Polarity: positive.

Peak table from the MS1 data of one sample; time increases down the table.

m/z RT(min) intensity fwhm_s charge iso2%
135.102 2.93 2.6e1 4 - -
243.140 2.94 3.1e1 3 - -
186.962 2.95 3.1e1 23 - -
145.056 2.96 1.1e1 2 - -
128.955 2.97 4.6e1 29 - -
114.974 2.97 1.3e1 10 - -
229.155 2.98 1.6e1 4 - -
298.101 3.04 1.9e1 3 - -
102.016 3.04 9.1e0 4 - -
158.008 3.06 2.9e1 19 - -
141.966 3.08 4.1e1 10 - -
231.175 3.09 3.0e1 4 - -
102.020 3.09 1.0e1 5 - -
147.046 3.10 1.2e1 4 - -
111.985 3.10 1.4e1 4 - -
154.993 3.10 8.8e0 6 - -
169.983 3.13 1.2e1 5 - -
112.022 3.13 9.1e0 6 - -
156.968 3.15 8.5e0 3 - -
130.012 3.17 1.1e1 4 - -
102.015 3.17 1.0e1 4 - -
141.963 3.18 4.7e1 23 - -
130.068 3.19 1.9e1 3 - -
146.063 3.20 4.3e1 4 - -
192.071 3.20 2.8e1 3 - -
209.101 3.20 2.4e1 3 - -
413.147 3.20 4.2e1 3 - -
574.252 3.20 1.0e1 2 - -
143.046 3.20 8.7e0 4 - -
111.989 3.21 1.6e1 8 - -
112.967 3.21 8.9e0 8 - -
443.037 3.22 2.2e1 2 - -
594.217 3.22 2.1e1 3 - -
484.045 3.22 1.3e1 3 - -
406.143 3.23 4.5e1 3 - -
353.093 3.23 4.4e1 4 - -
231.065 3.23 2.2e1 4 - -
335.082 3.23 1.7e1 3 - -
130.013 3.23 1.4e1 7 - -
434.168 3.23 1.2e1 2 - -
139.028 3.25 1.2e1 5 - -
186.965 3.26 3.1e1 7 - -
302.126 3.26 3.1e1 3 - -
158.007 3.26 2.7e1 34 - -
117.937 3.26 9.1e0 8 - -
145.933 3.26 1.1e1 6 - -
359.238 3.30 3.2e1 2 - -
112.019 3.31 1.1e1 8 - -
110.019 3.31 9.1e0 4 - -
159.972 3.31 8.1e0 8 - -
115.967 3.33 1.2e1 4 - -
261.152 3.35 5.0e1 5 - -
128.956 3.35 4.4e1 8 - -
604.191 3.35 3.2e1 2 - -
191.148 3.36 2.8e1 2 - -
826.111 3.37 4.2e1 3 - -
409.081 3.37 4.1e1 3 - -
195.072 3.37 2.5e1 4 - -
145.089 3.37 1.5e1 5 - -
464.183 3.38 3.1e1 3 - -
305.999 3.38 1.9e1 4 - -
102.017 3.42 1.1e1 8 - -
307.116 3.43 1.9e1 2 - -
114.972 3.44 1.5e1 7 - -
145.934 3.45 1.8e1 4 - -
115.967 3.45 1.1e1 10 - -
102.013 3.45 1.0e1 10 - -
111.984 3.46 1.7e1 4 - -
147.042 3.46 9.1e0 3 - -
297.063 3.49 2.1e1 4 - -
159.968 3.50 1.2e1 3 - -
583.161 3.50 1.0e1 4 - -
611.168 3.51 2.5e1 4 - -
112.020 3.51 9.6e0 7 - -
169.982 3.53 9.1e0 5 - -
130.164 3.53 8.9e0 3 - -
457.106 3.54 1.1e1 5 - -
178.060 3.55 2.5e1 6 - -
117.095 3.55 1.7e1 3 - -
233.985 3.55 9.1e0 4 - -
440.012 3.56 4.1e1 4 - -
195.070 3.56 2.6e1 3 - -
481.038 3.56 1.1e1 4 - -
112.963 3.57 1.1e1 4 - -
141.962 3.58 2.5e1 4 - -
141.965 3.59 3.5e1 5 - -
1161.311 3.60 4.1e1 3 - -
608.106 3.60 3.7e1 3 - -
338.549 3.60 1.3e1 2 - -
634.066 3.61 2.9e1 3 - -
130.011 3.61 1.2e1 8 - -
112.016 3.61 1.2e1 6 - -
579.137 3.62 3.8e1 4 - -
130.163 3.64 1.2e1 5 - -
114.976 3.64 1.0e1 7 - -
295.172 3.65 2.8e1 2 - -
186.960 3.65 2.4e1 4 - -
128.955 3.66 4.8e1 33 - -
325.114 3.66 4.5e1 3 - -
727.217 3.66 1.8e1 3 - -
102.018 3.68 1.6e1 5 - -
612.170 3.69 3.0e1 3 - -
177.059 3.70 4.3e1 7 1 -
656.189 3.70 3.6e1 4 - -
493.136 3.70 3.4e1 4 - -
492.120 3.71 2.1e1 2 - -
255.129 3.72 1.4e1 3 - -
145.934 3.73 1.1e1 12 - -
111.020 3.74 2.9e1 11 - -
667.855 3.74 1.1e1 4 - -
102.015 3.75 1.2e1 5 - -
186.961 3.76 2.2e1 5 - -
115.970 3.76 1.0e1 6 - -
141.963 3.77 3.4e1 8 - -
110.021 3.78 1.1e1 5 - -
1214.223 3.79 5.0e1 6 - -
636.068 3.79 1.4e1 5 - -
100.509 3.79 1.0e1 13 - -
608.111 3.80 5.2e1 6 1 -
603.141 3.80 4.5e1 5 - -
635.081 3.80 3.4e1 3 - -
1185.291 3.80 1.1e1 4 - -
680.077 3.81 4.6e1 6 - -
564.157 3.81 3.0e1 7 - -
1216.213 3.81 2.0e1 5 - -
111.984 3.81 1.3e1 5 - -
607.609 3.81 4.1e1 6 - -
681.085 3.81 3.2e1 5 - -
598.152 3.81 1.5e1 4 - -
586.316 3.83 1.0e1 4 - -
114.971 3.84 8.4e0 8 - -
634.068 3.85 4.7e1 7 - -
609.104 3.85 1.8e1 4 - -
338.557 3.85 1.8e1 4 - -
130.015 3.85 1.4e1 3 - -
102.012 3.85 1.0e1 8 - -
586.441 3.85 9.1e0 5 - -
1161.292 3.86 4.4e1 3 - -
158.008 3.86 2.7e1 6 - -
599.609 3.86 1.4e1 4 - -
655.195 3.87 3.9e1 3 - -
432.268 3.87 2.2e1 4 - -
189.133 3.87 2.1e1 3 - -
600.613 3.87 1.2e1 4 - -
1167.300 3.87 9.1e0 3 - -
1129.313 3.89 2.9e1 3 - -
487.260 3.90 1.5e1 3 - -
177.058 3.91 1.4e1 5 - -
139.026 3.91 9.1e0 11 - -
666.080 3.92 1.7e1 4 - -
633.150 3.92 1.6e1 4 - -
333.044 3.92 1.4e1 4 - -
210.164 3.92 2.7e1 3 - -
191.151 3.92 1.5e1 3 - -
614.604 3.92 1.1e1 5 - -
227.167 3.93 2.4e1 4 - -
627.168 3.93 1.6e1 4 - -
169.981 3.94 9.1e0 5 - -
158.009 3.95 3.1e1 8 - -
757.222 3.96 3.1e1 3 - -
640.781 3.96 1.0e1 3 - -
727.219 3.97 3.7e1 3 - -
141.965 3.97 3.4e1 4 - -
130.014 3.97 1.3e1 6 - -
110.021 3.97 1.2e1 9 - -
175.153 3.97 1.9e1 3 - -
547.160 3.98 1.6e1 4 - -
114.970 3.98 1.3e1 5 - -
128.955 3.99 4.2e1 14 - -
102.014 4.00 1.0e1 2 - -
111.988 4.01 9.7e0 3 - -
186.962 4.02 2.9e1 19 - -
130.009 4.03 1.4e1 3 - -
100.510 4.03 9.1e0 8 - -
114.969 4.05 1.0e1 3 - -
591.613 4.06 4.2e1 5 - -
445.121 4.06 3.2e1 3 - -
1185.248 4.06 3.1e1 3 - -
1746.397 4.06 2.9e1 2 - -
1748.408 4.06 2.6e1 4 - -
666.095 4.06 2.5e1 4 - -
667.098 4.06 2.4e1 5 - -
901.155 4.06 2.2e1 4 - -
1181.265 4.06 1.4e1 2 - -
529.143 4.07 1.7e1 3 - -
330.555 4.08 2.8e1 4 - -
593.123 4.08 2.6e1 4 - -
1151.287 4.08 2.4e1 3 - -
618.572 4.08 2.4e1 4 - -
708.063 4.08 1.8e1 3 - -
584.121 4.08 1.5e1 5 - -
583.110 4.08 1.1e1 4 - -
528.041 4.09 1.6e1 5 - -
465.111 4.11 2.4e1 4 - -
534.088 4.11 1.6e1 4 - -
533.590 4.11 9.1e0 2 - -
481.102 4.12 3.6e1 3 - -
322.181 4.12 2.3e1 6 - -
432.103 4.12 1.9e1 2 - -
112.961 4.13 1.1e1 21 - -
492.119 4.14 4.5e1 3 - -
471.096 4.14 1.3e1 4 - -
331.557 4.14 9.1e0 5 - -
445.115 4.15 1.9e1 4 - -
158.006 4.15 1.9e1 7 - -
1182.223 4.16 5.1e1 2 - -
619.076 4.16 4.5e1 3 1 -
659.104 4.16 1.5e1 3 - -
592.116 4.17 4.7e1 3 2 -
664.080 4.17 4.6e1 5 - -
581.156 4.19 1.3e1 3 - -
159.106 4.19 3.9e1 4 - -
115.971 4.19 1.0e1 11 - -
568.177 4.21 2.8e1 3 - -
427.114 4.24 1.5e1 4 - -
100.509 4.24 1.2e1 5 - -
156.972 4.25 8.7e0 4 - -
141.964 4.25 3.5e1 27 - -
111.987 4.25 1.3e1 7 - -
102.015 4.26 1.2e1 6 - -
159.972 4.27 1.0e1 2 - -
651.100 4.28 3.6e1 3 - -
479.136 4.29 3.6e1 3 - -
633.133 4.29 3.0e1 3 - -
169.983 4.29 1.2e1 9 - -
1214.305 4.29 9.1e0 3 - -
261.069 4.30 4.7e1 4 - -
317.071 4.30 3.4e1 3 - -
552.322 4.30 3.2e1 3 - -
325.053 4.30 2.0e1 2 - -
1837.408 4.30 1.9e1 3 - -
530.050 4.30 1.2e1 3 - -
139.025 4.30 8.1e0 4 - -
145.935 4.31 1.2e1 7 - -
449.114 4.32 1.7e1 5 - -
130.011 4.34 1.3e1 13 - -
581.168 4.35 1.6e1 4 - -
186.963 4.36 2.7e1 12 - -
114.973 4.36 1.4e1 14 - -
112.020 4.37 1.5e1 4 - -
427.037 4.38 2.6e1 3 - -
105.037 4.39 5.3e1 3 1 -
566.169 4.39 4.2e1 6 - -
395.100 4.39 3.9e1 3 - -
355.105 4.39 2.7e1 3 - -
202.096 4.40 1.0e1 3 - -
172.001 4.40 9.1e0 3 - -
100.511 4.41 9.1e0 5 - -
647.167 4.42 4.5e1 3 - -
680.100 4.42 2.6e1 2 - -
819.206 4.43 1.7e1 3 - -
579.196 4.45 1.6e1 5 - -
155.038 4.45 1.3e1 3 - -
114.974 4.45 1.1e1 8 - -
360.131 4.47 1.1e1 3 - -
737.421 4.48 2.3e1 3 3 -
186.960 4.49 3.1e1 6 - -
736.752 4.49 2.6e1 4 1 -
145.935 4.49 1.9e1 5 - -
110.021 4.49 1.7e1 12 - -
115.968 4.49 1.3e1 17 - -
577.165 4.50 2.2e1 9 - -
111.986 4.50 2.0e1 3 - -
158.008 4.51 2.4e1 8 - -
801.241 4.52 2.0e1 3 - -
593.152 4.52 1.5e1 4 - -
514.906 4.52 1.5e1 4 - -
169.982 4.52 1.2e1 8 - -
578.160 4.52 1.0e1 5 - -
154.996 4.52 9.1e0 4 - -
626.190 4.52 3.7e1 4 - -
565.158 4.52 3.2e1 3 - -
403.156 4.52 1.0e1 3 - -
336.200 4.53 3.4e1 2 - -
566.172 4.53 1.5e1 4 - -
112.965 4.53 1.0e1 8 - -
112.015 4.56 1.0e1 5 - -
350.215 4.57 3.7e1 3 - -
347.226 4.57 3.5e1 3 - -
611.187 4.57 1.7e1 11 - -
143.963 4.57 1.0e1 3 - -
307.113 4.58 1.1e1 4 - -
141.965 4.61 3.3e1 16 - -
111.021 4.62 4.1e1 20 - -
112.958 4.62 1.2e1 5 - -
163.138 4.63 2.2e1 3 - -
363.148 4.63 9.1e0 3 - -
186.962 4.63 3.8e1 14 - -
169.979 4.63 1.7e1 5 - -
130.007 4.63 1.6e1 5 - -
341.146 4.64 4.8e1 3 - -
102.018 4.64 1.2e1 5 - -
741.198 4.65 2.8e1 3 - -
114.974 4.65 1.3e1 15 - -
137.062 4.66 1.1e1 3 - -
128.955 4.67 5.3e1 27 - -
757.219 4.67 3.1e1 4 - -
577.161 4.67 2.6e1 4 - -
147.050 4.68 3.9e1 3 - -
110.019 4.68 1.7e1 5 - -
546.053 4.69 5.3e1 3 - -
501.055 4.69 4.1e1 3 - -
916.242 4.69 3.7e1 2 - -
1393.319 4.69 2.6e1 2 - -
251.031 4.69 1.4e1 4 - -
541.072 4.70 2.1e1 4 - -
271.542 4.70 1.2e1 4 - -
327.096 4.71 4.6e1 4 - -
445.122 4.71 2.4e1 3 - -
450.127 4.72 4.8e1 4 - -
130.014 4.72 1.3e1 5 - -
577.162 4.76 3.0e1 6 - -
479.126 4.77 2.3e1 2 - -
100.512 4.77 9.1e0 8 - -
565.167 4.78 1.2e1 5 - -
110.018 4.79 1.3e1 3 - -
578.160 4.79 1.1e1 5 - -
625.209 4.82 9.1e0 5 - -
1007.202 4.85 4.4e1 3 - -
499.126 4.85 3.4e1 3 - -
147.051 4.85 2.3e1 4 - -
571.085 4.85 2.3e1 5 - -
266.035 4.85 1.7e1 3 - -
143.968 4.85 9.1e0 2 - -
209.158 4.85 3.2e1 3 - -
577.077 4.85 2.9e1 2 - -
546.058 4.86 3.7e1 3 - -
177.061 4.86 2.9e1 6 - -
363.079 4.88 2.4e1 4 - -
1154.218 4.88 1.9e1 2 - -
798.189 4.88 1.2e1 3 - -
870.140 4.88 1.1e1 3 - -
145.932 4.88 1.1e1 3 - -
649.087 4.89 2.1e1 2 - -
139.028 4.89 9.1e0 6 - -
413.072 4.90 1.9e1 3 - -
159.967 4.90 1.4e1 4 - -
158.005 4.90 1.9e1 5 - -
657.190 4.90 1.2e1 2 - -
182.990 4.90 1.0e1 4 - -
128.958 4.92 4.4e1 7 - -
110.020 4.92 1.5e1 12 - -
111.987 4.92 1.4e1 7 - -
115.965 4.92 1.4e1 4 - -
509.138 4.92 1.1e1 4 - -
171.994 4.92 1.0e1 2 - -
112.018 4.93 2.0e1 16 - -
130.012 4.93 1.4e1 9 - -
100.510 4.93 1.0e1 9 - -
748.146 4.94 2.1e1 3 - -
114.975 4.94 1.4e1 10 - -
712.251 4.95 5.1e1 2 - -
789.165 4.95 4.1e1 3 - -
517.162 4.95 4.0e1 3 - -
514.152 4.95 3.3e1 3 - -
587.091 4.95 2.3e1 3 - -
114.970 4.95 1.5e1 4 - -
143.965 4.95 9.1e0 6 - -
102.017 4.96 1.5e1 8 - -
578.172 4.96 1.3e1 2 - -
182.195 4.97 5.0e1 3 - -
579.177 4.97 2.2e1 5 - -
580.169 4.97 1.0e1 4 - -
347.081 4.98 2.6e1 4 - -
145.936 4.98 1.5e1 4 - -
595.179 4.99 2.9e1 3 - -
182.973 4.99 1.7e1 4 - -
189.095 5.02 3.1e1 3 - -
158.007 5.02 2.4e1 4 - -
569.316 5.03 4.8e1 4 2 -
141.962 5.04 3.3e1 21 - -
177.057 5.05 1.5e1 5 - -
540.249 5.05 1.1e1 3 - -
115.972 5.06 1.3e1 4 - -
611.200 5.07 1.9e1 5 - -
154.995 5.07 1.5e1 5 - -
112.022 5.07 1.7e1 5 - -
477.146 5.09 1.7e1 4 - -
112.959 5.09 1.1e1 7 - -
307.108 5.10 4.6e1 3 - -
653.180 5.10 3.9e1 2 - -
114.972 5.10 1.5e1 6 - -
127.045 5.11 2.7e1 3 - -
145.051 5.11 2.1e1 3 - -
130.016 5.12 1.4e1 6 - -
289.096 5.12 1.1e1 4 - -
171.997 5.12 1.1e1 7 - -
569.200 5.13 5.3e1 3 - -
111.987 5.13 1.8e1 10 - -
145.935 5.13 1.4e1 13 - -
100.511 5.13 9.1e0 8 - -
117.937 5.13 9.1e0 3 - -
493.146 5.14 1.8e1 5 - -
110.021 5.15 1.5e1 14 - -
186.961 5.16 4.3e1 13 - -
156.978 5.16 1.2e1 6 - -
159.965 5.16 1.0e1 6 - -
639.209 5.18 3.8e1 3 - -
535.117 5.19 3.3e1 3 - -
507.213 5.19 2.2e1 3 - -
